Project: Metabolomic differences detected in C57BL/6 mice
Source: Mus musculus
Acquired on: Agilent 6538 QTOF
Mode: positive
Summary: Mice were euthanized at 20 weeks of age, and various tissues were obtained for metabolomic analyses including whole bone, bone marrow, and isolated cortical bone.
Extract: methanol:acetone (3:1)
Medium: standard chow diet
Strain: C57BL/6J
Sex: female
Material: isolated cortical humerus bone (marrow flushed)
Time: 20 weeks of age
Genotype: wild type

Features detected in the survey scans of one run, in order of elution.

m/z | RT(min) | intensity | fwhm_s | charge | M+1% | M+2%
481.940 | 4.11 | 2.3e3 | 8 | - | - | -
642.918 | 4.11 | 2.3e3 | 10 | - | - | -
111.091 | 4.11 | 2.3e3 | 22 | - | - | -
539.900 | 4.11 | 2.2e3 | 8 | - | - | -
441.988 | 4.11 | 2.0e3 | 5 | - | - | -
741.322 | 4.11 | 2.0e3 | 10 | - | - | -
323.928 | 4.11 | 2.0e3 | 19 | - | - | -
678.837 | 4.11 | 1.6e3 | 18 | - | - | -
615.923 | 4.11 | 1.5e3 | 7 | - | - | -
847.767 | 4.11 | 1.4e3 | 11 | - | - | -
227.939 | 4.11 | 1.3e3 | 10 | - | - | -
1094.702 | 4.11 | 1.3e3 | 7 | - | - | -
568.869 | 4.11 | 1.3e3 | 7 | - | - | -
680.433 | 4.14 | 5.5e3 | 8 | 1 | 38 | -
416.910 | 4.14 | 4.7e3 | 11 | - | - | -
334.949 | 4.14 | 4.6e3 | 10 | - | - | -
384.967 | 4.14 | 4.5e3 | 12 | - | - | -
688.403 | 4.14 | 3.7e3 | 14 | - | - | -
253.945 | 4.14 | 3.6e3 | 23 | - | - | -
484.899 | 4.14 | 2.7e3 | 7 | - | - | -
413.063 | 4.14 | 2.4e3 | 16 | - | - | -
594.874 | 4.14 | 2.0e3 | 11 | - | - | -
318.977 | 4.14 | 1.9e3 | 8 | - | - | -
552.883 | 4.14 | 1.8e3 | 7 | - | - | -
178.154 | 4.14 | 1.7e3 | 78 | - | - | -
447.872 | 4.14 | 1.7e3 | 7 | - | - | -
536.914 | 4.14 | 1.6e3 | 11 | - | - | -
550.620 | 4.14 | 1.5e3 | 19 | - | - | -
474.874 | 4.14 | 1.5e3 | 5 | - | - | -
700.878 | 4.14 | 1.5e3 | 7 | - | - | -
825.831 | 4.14 | 1.5e3 | 14 | - | - | -
814.805 | 4.14 | 1.4e3 | 14 | - | - | -
926.767 | 4.14 | 1.3e3 | 8 | - | - | -
305.957 | 4.16 | 7.4e3 | 23 | - | - | -
652.406 | 4.16 | 3.4e3 | 11 | - | - | -
452.950 | 4.16 | 2.0e3 | 7 | - | - | -
717.447 | 4.16 | 1.8e3 | 7 | - | - | -
884.788 | 4.16 | 1.4e3 | 8 | - | - | -
632.362 | 4.18 | 4.9e3 | 14 | 2 | 87 | -
329.870 | 4.18 | 2.8e3 | 16 | - | - | -
637.875 | 4.18 | 2.7e3 | 14 | - | - | -
168.156 | 4.18 | 1.8e3 | 10 | - | - | -
447.879 | 4.18 | 1.8e3 | 11 | - | - | -
343.848 | 4.18 | 1.7e3 | 15 | - | - | -
259.887 | 4.18 | 1.5e3 | 15 | - | - | -
632.370 | 4.20 | 6.0e3 | 14 | 2 | 71 | -
333.950 | 4.20 | 2.6e3 | 19 | - | - | -
515.858 | 4.20 | 2.4e3 | 22 | - | - | -
531.833 | 4.20 | 2.2e3 | 14 | - | - | -
463.851 | 4.20 | 2.2e3 | 19 | - | - | -
583.847 | 4.20 | 2.1e3 | 12 | - | - | -
457.900 | 4.20 | 2.0e3 | 16 | - | - | -
533.832 | 4.20 | 1.6e3 | 16 | - | - | -
719.824 | 4.20 | 1.4e3 | 19 | - | - | -
803.793 | 4.20 | 1.4e3 | 10 | - | - | -
903.736 | 4.20 | 1.3e3 | 20 | - | - | -
713.326 | 4.23 | 5.8e3 | 10 | 1 | 32 | -
146.115 | 4.23 | 3.1e3 | 18 | - | - | -
702.426 | 4.23 | 3.0e3 | 7 | - | - | -
446.879 | 4.23 | 2.6e3 | 12 | - | - | -
646.352 | 4.23 | 2.6e3 | 8 | - | - | -
149.110 | 4.23 | 2.5e3 | 11 | - | - | -
452.824 | 4.23 | 2.1e3 | 11 | - | - | -
547.816 | 4.23 | 1.7e3 | 16 | - | - | -
227.158 | 4.23 | 1.7e3 | 14 | - | - | -
899.768 | 4.23 | 1.4e3 | 12 | - | - | -
955.737 | 4.23 | 1.3e3 | 14 | - | - | -
724.431 | 4.25 | 6.6e3 | 8 | 2 | 72 | -
124.920 | 4.25 | 3.2e3 | 14 | - | - | -
638.367 | 4.25 | 3.0e3 | 8 | 2 | 69 | -
174.934 | 4.25 | 3.0e3 | 15 | - | - | -
599.821 | 4.25 | 2.3e3 | 20 | - | - | -
468.800 | 4.25 | 2.0e3 | 10 | - | - | -
672.762 | 4.25 | 1.6e3 | 11 | - | - | -
887.751 | 4.25 | 1.6e3 | 16 | - | - | -
737.794 | 4.25 | 1.4e3 | 8 | - | - | -
326.883 | 4.25 | 1.4e3 | 10 | - | - | -
190.908 | 4.27 | 4.5e3 | 15 | - | - | -
716.441 | 4.27 | 3.9e3 | 14 | 2 | 97 | -
394.869 | 4.27 | 3.1e3 | 12 | - | - | -
735.802 | 4.27 | 2.1e3 | 11 | - | - | -
368.864 | 4.27 | 1.8e3 | 7 | - | - | -
598.833 | 4.27 | 1.6e3 | 10 | - | - | -
541.866 | 4.30 | 3.1e3 | 16 | - | - | -
317.978 | 4.30 | 2.9e3 | 25 | - | - | -
478.830 | 4.30 | 2.4e3 | 10 | - | - | -
656.792 | 4.30 | 1.7e3 | 11 | - | - | -
520.815 | 4.30 | 1.6e3 | 10 | - | - | -
862.742 | 4.30 | 1.4e3 | 8 | - | - | -
1013.698 | 4.30 | 1.3e3 | 10 | - | - | -
269.917 | 4.32 | 4.4e3 | 20 | - | - | -
462.855 | 4.32 | 2.8e3 | 14 | - | - | -
139.910 | 4.32 | 2.7e3 | 8 | - | - | -
473.881 | 4.32 | 2.7e3 | 19 | - | - | -
339.900 | 4.32 | 2.3e3 | 18 | - | - | -
751.774 | 4.32 | 1.7e3 | 15 | - | - | -
614.802 | 4.32 | 1.7e3 | 10 | - | - | -
625.828 | 4.32 | 1.5e3 | 12 | - | - | -
903.722 | 4.32 | 1.5e3 | 12 | - | - | -
898.778 | 4.32 | 1.4e3 | 19 | - | - | -
